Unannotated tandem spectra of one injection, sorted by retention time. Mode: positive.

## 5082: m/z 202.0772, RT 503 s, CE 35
peak_mz <- c(58.0648, 84.0803, 144.1013, 202.0770)
h <- c(4, 3, 100, 19)

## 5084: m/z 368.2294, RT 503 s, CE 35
peak_mz <- c(70.0647, 92.1126, 99.9064, 101.0593, 135.0589, 155.0810, 169.1330, 172.1070, 368.2274)
h <- c(100, 50, 35, 40, 34, 43, 87, 45, 38)

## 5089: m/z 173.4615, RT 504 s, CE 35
peak_mz <- c(59.0725, 60.2645, 64.4346, 66.3244, 72.3865, 73.2330, 80.8535, 90.8657, 173.4644)
h <- c(14, 12, 13, 15, 12, 14, 14, 15, 100)

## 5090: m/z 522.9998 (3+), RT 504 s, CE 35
peak_mz <- c(133.0851, 162.2386, 173.4629, 280.9063, 328.2328, 441.6008, 453.0316, 509.3110, 640.0639, 693.0107, 790.8684, 1187.7043, 1207.4816, 1302.7618)
h <- c(15, 9, 100, 11, 11, 11, 11, 10, 11, 11, 12, 11, 13, 13)

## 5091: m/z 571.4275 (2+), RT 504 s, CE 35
peak_mz <- c(133.0854, 147.3400, 147.3499, 147.3594, 148.6686, 173.4573, 173.4645, 245.0940, 276.2511, 336.8135, 400.1006, 534.2435, 563.9129, 904.9766)
h <- c(100, 62, 72, 76, 49, 67, 82, 58, 47, 51, 54, 51, 58, 63)

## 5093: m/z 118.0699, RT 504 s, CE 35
peak_mz <- c(58.0648, 59.0726)
h <- c(100, 63)

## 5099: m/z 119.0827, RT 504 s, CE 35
peak_mz <- c(57.0225, 58.0648, 59.0682, 59.0727, 60.0760, 61.9644, 69.8994)
h <- c(2, 71, 100, 33, 49, 2, 2)

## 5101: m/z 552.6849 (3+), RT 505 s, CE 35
peak_mz <- c(143.7694, 173.4572, 176.4228, 186.5102, 232.4257, 232.7302, 294.6020, 535.4556, 536.7295, 1033.9379, 1262.3595, 1423.4000)
h <- c(30, 100, 32, 32, 30, 30, 35, 45, 32, 33, 41, 36)

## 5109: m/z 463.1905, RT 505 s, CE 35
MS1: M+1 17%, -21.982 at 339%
peak_mz <- c(79.9618, 80.9112, 114.8483, 260.8916, 265.1263, 332.9638, 361.1466, 418.1683, 461.4661, 463.1902)
h <- c(3, 3, 2, 2, 8, 2, 6, 3, 2, 100)

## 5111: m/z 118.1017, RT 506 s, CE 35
peak_mz <- c(58.0648, 59.0726)
h <- c(100, 54)

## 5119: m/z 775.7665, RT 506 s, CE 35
peak_mz <- c(89.0592, 127.0274, 133.0856, 177.1116, 366.2616, 403.4938, 410.6765, 426.8195, 453.4923, 606.7979, 638.2484, 702.7175)
h <- c(100, 54, 87, 88, 63, 62, 64, 68, 69, 72, 68, 60)

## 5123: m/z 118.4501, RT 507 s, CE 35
peak_mz <- c(58.0648, 59.0726)
h <- c(100, 66)

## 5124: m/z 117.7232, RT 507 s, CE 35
peak_mz <- c(58.0648, 59.0726)
h <- c(100, 69)

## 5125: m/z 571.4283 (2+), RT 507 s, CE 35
peak_mz <- c(110.4950, 110.7318, 133.0853, 152.2671, 171.0233, 173.4613, 204.5670, 293.4428, 302.1702, 1065.5942)
h <- c(11, 10, 40, 13, 13, 100, 14, 16, 14, 16)

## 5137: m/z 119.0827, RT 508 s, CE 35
peak_mz <- c(54.0732, 58.0648, 59.0682, 59.0726, 60.0760, 65.9011, 99.9391, 109.0722, 114.8509)
h <- c(2, 72, 100, 50, 65, 3, 3, 2, 2)

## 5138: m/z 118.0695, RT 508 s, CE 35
peak_mz <- c(58.0648, 59.0726)
h <- c(100, 82)

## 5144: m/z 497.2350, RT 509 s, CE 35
peak_mz <- c(70.0647, 138.9047, 244.1284, 254.1124, 364.8022, 424.0969, 497.2345)
h <- c(78, 36, 49, 100, 34, 37, 89)

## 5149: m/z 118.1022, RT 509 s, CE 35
peak_mz <- c(58.0648, 59.0726)
h <- c(100, 71)

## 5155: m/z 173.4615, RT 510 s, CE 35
peak_mz <- c(52.8527, 63.1213, 87.7875, 91.7396, 93.0604, 105.1311, 106.1681, 110.8451, 113.3460, 130.2363, 173.4615)
h <- c(43, 43, 42, 40, 48, 40, 40, 42, 44, 43, 100)

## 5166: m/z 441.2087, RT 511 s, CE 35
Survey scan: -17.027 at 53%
peak_mz <- c(68.0599, 70.0648, 78.8737, 151.1802, 155.8916, 219.9853)
h <- c(52, 100, 52, 53, 55, 50)

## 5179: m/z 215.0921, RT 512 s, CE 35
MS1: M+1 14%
peak_mz <- c(77.0404, 139.0149, 166.8868, 170.0708, 188.0811, 215.0920)
h <- c(4, 8, 4, 5, 6, 100)

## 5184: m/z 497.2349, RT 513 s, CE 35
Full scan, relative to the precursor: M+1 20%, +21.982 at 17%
peak_mz <- c(70.0648, 93.0300, 106.9517, 126.1187, 225.9337, 246.8904, 254.1126, 325.1500, 343.2524, 497.2359)
h <- c(100, 28, 29, 28, 27, 35, 81, 51, 32, 38)

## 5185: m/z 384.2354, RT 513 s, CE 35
peak_mz <- c(94.1185, 98.0595, 102.9326, 103.9327, 117.0902, 210.9743, 232.1954, 351.3104, 384.2354)
h <- c(16, 19, 18, 19, 17, 24, 17, 20, 100)

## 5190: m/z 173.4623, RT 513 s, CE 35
peak_mz <- c(59.1423, 67.1430, 67.2047, 79.0117, 89.2900, 90.1947, 91.7782, 118.4492, 119.4689, 163.6674, 173.4644)
h <- c(47, 40, 38, 44, 47, 44, 38, 39, 35, 46, 100)

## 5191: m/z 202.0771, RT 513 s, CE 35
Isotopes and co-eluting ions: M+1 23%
peak_mz <- c(84.0803, 102.0907, 129.1013, 144.1013, 174.0910, 202.0769)
h <- c(4, 4, 5, 8, 4, 100)

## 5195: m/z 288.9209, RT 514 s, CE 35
peak_mz <- c(57.0696, 63.8983, 73.8910, 89.9267, 90.9762, 171.1374, 233.1853, 274.9498)
h <- c(77, 26, 25, 28, 82, 100, 32, 28)

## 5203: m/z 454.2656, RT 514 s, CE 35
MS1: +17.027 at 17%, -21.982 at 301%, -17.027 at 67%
peak_mz <- c(70.0648, 71.9713, 77.9400, 81.0314, 127.0860, 187.1069, 225.8075, 244.1281, 307.2903, 454.2675)
h <- c(88, 45, 41, 48, 100, 80, 41, 96, 44, 74)

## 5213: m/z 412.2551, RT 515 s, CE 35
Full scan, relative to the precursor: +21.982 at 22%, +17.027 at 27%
peak_mz <- c(149.0534, 166.0769, 177.1309, 242.1491, 250.8516, 323.9158)
h <- c(47, 52, 54, 100, 61, 52)

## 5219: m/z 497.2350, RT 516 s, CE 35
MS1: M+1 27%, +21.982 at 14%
peak_mz <- c(70.0648, 144.0267, 254.1127, 325.1493, 333.3494, 382.1722, 383.2565)
h <- c(100, 27, 87, 69, 22, 26, 24)

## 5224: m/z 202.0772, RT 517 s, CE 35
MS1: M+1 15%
peak_mz <- c(84.0804, 88.1081, 102.0911, 129.1017, 200.1952, 202.0770)
h <- c(5, 3, 4, 7, 3, 100)

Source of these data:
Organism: Homo sapiens
Instrument: Obitrap ID-X Tribrid
Run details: material: tibial bone; decomposition stage: Skeletonised; time: 790 days post-mortem; method: HILIC, positive ESI, metabolomics; clinical group: deceased body donor
Project: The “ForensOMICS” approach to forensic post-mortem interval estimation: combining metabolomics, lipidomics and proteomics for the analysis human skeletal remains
